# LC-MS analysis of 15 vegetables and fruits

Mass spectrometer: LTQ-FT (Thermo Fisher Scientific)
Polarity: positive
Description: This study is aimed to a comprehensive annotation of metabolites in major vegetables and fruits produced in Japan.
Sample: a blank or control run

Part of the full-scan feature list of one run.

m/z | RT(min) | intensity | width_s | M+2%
480.297 | 83.38 | 4.6e3 | 18 | -
297.242 | 83.42 | 3.7e3 | 16 | -
581.445 | 83.45 | 4.3e3 | 22 | -
581.435 | 83.49 | 6.3e3 | 16 | -
552.364 | 83.49 | 5.2e3 | 18 | -
581.422 | 83.53 | 7.5e3 | 33 | -
400.378 | 83.56 | 6.7e3 | 16 | -
552.359 | 83.56 | 5.6e3 | 29 | -
323.240 | 83.56 | 5.0e3 | 20 | -
409.157 | 83.56 | 3.3e3 | 31 | -
441.882 | 83.56 | 3.3e3 | 33 | -
581.428 | 83.60 | 7.9e3 | 42 | -
690.445 | 83.60 | 6.7e3 | 36 | -
613.735 | 83.60 | 6.0e3 | 16 | -
394.298 | 83.60 | 4.3e3 | 47 | -
736.477 | 83.60 | 4.2e3 | 13 | -
373.240 | 83.60 | 3.8e3 | 104 | -
502.148 | 83.60 | 3.5e3 | 27 | -
390.303 | 83.64 | 7.3e3 | 58 | -
357.245 | 83.64 | 3.3e3 | 33 | -
297.242 | 83.75 | 4.5e3 | 20 | -
328.275 | 83.79 | 7.9e3 | 65 | -
526.027 | 83.79 | 4.6e3 | 7 | -
382.246 | 83.79 | 3.4e3 | 45 | -
613.703 | 83.82 | 6.8e3 | 25 | -
409.142 | 83.82 | 3.5e3 | 27 | -
581.399 | 83.86 | 6.7e3 | 13 | -
649.795 | 83.86 | 6.6e3 | 11 | -
526.030 | 83.86 | 6.6e3 | 13 | -
690.406 | 83.86 | 5.7e3 | 13 | -
552.330 | 83.86 | 5.3e3 | 25 | -
329.287 | 83.86 | 3.6e3 | 18 | -
323.240 | 83.90 | 5.2e3 | 16 | -
613.711 | 83.94 | 7.3e3 | 22 | -
409.147 | 83.94 | 3.7e3 | 27 | -
502.129 | 83.97 | 3.9e3 | 27 | -
441.874 | 83.97 | 3.8e3 | 18 | -
581.408 | 84.01 | 7.6e3 | 25 | -
526.038 | 84.01 | 7.1e3 | 18 | -
552.340 | 84.01 | 6.4e3 | 16 | -
690.419 | 84.01 | 5.5e3 | 25 | -
480.297 | 84.01 | 5.4e3 | 20 | -
1104.646 | 84.01 | 4.0e3 | 18 | -
639.556 | 84.05 | 4.7e3 | 118 | -
526.056 | 84.12 | 6.3e3 | 24 | -
480.314 | 84.12 | 4.7e3 | 29 | -
325.255 | 84.12 | 4.4e3 | 27 | -
391.284 | 84.16 | 5.5e3 | 16 | -
249.206 | 84.16 | 5.2e3 | 118 | -
581.425 | 84.19 | 7.0e3 | 27 | -
390.303 | 84.19 | 5.6e3 | 18 | -
690.440 | 84.19 | 5.3e3 | 45 | -
736.465 | 84.19 | 4.0e3 | 27 | -
409.155 | 84.19 | 3.4e3 | 18 | -
329.287 | 84.23 | 3.6e3 | 18 | -
323.240 | 84.27 | 5.2e3 | 31 | -
409.160 | 84.27 | 4.2e3 | 42 | -
526.070 | 84.27 | 3.7e3 | 13 | -
613.736 | 84.31 | 7.8e3 | 24 | -
552.365 | 84.31 | 7.1e3 | 16 | -
480.320 | 84.31 | 6.0e3 | 16 | -
736.478 | 84.31 | 4.3e3 | 24 | -
441.893 | 84.31 | 4.1e3 | 20 | -
502.148 | 84.34 | 4.6e3 | 29 | -
441.897 | 84.34 | 3.5e3 | 20 | -
297.242 | 84.38 | 4.5e3 | 47 | -
329.287 | 84.38 | 3.4e3 | 9 | -
667.606 | 84.42 | 3.8e3 | 62 | -
480.303 | 84.49 | 5.3e3 | 31 | -
581.396 | 84.53 | 6.9e3 | 11 | -
526.028 | 84.53 | 6.2e3 | 20 | -
390.303 | 84.53 | 6.2e3 | 42 | -
649.792 | 84.53 | 6.0e3 | 34 | -
690.404 | 84.53 | 5.4e3 | 22 | -
552.327 | 84.53 | 5.1e3 | 20 | -
480.287 | 84.53 | 4.7e3 | 22 | -
325.255 | 84.53 | 3.6e3 | 22 | -
441.865 | 84.53 | 3.3e3 | 22 | -
281.247 | 84.53 | 3.2e3 | 27 | -
581.421 | 84.57 | 6.8e3 | 11 | -
502.139 | 84.57 | 3.3e3 | 22 | -
526.050 | 84.60 | 6.8e3 | 11 | -
357.245 | 84.60 | 3.7e3 | 54 | -
328.275 | 84.64 | 8.0e3 | 56 | -
391.284 | 84.64 | 6.8e3 | 25 | -
297.242 | 84.64 | 4.8e3 | 18 | -
342.254 | 84.68 | 6.9e3 | 16 | -
581.393 | 84.68 | 5.0e3 | 16 | -
581.405 | 84.72 | 7.3e3 | 13 | -
526.037 | 84.72 | 7.2e3 | 27 | -
613.706 | 84.72 | 6.5e3 | 27 | -
552.336 | 84.72 | 6.2e3 | 16 | -
690.414 | 84.72 | 5.5e3 | 13 | -
480.296 | 84.72 | 5.0e3 | 29 | -
329.287 | 84.72 | 4.1e3 | 20 | -
441.874 | 84.72 | 3.5e3 | 27 | -
502.128 | 84.72 | 3.5e3 | 27 | -
649.806 | 84.75 | 6.1e3 | 16 | -
552.344 | 84.75 | 6.0e3 | 13 | -
608.014 | 84.75 | 5.8e3 | 47 | -
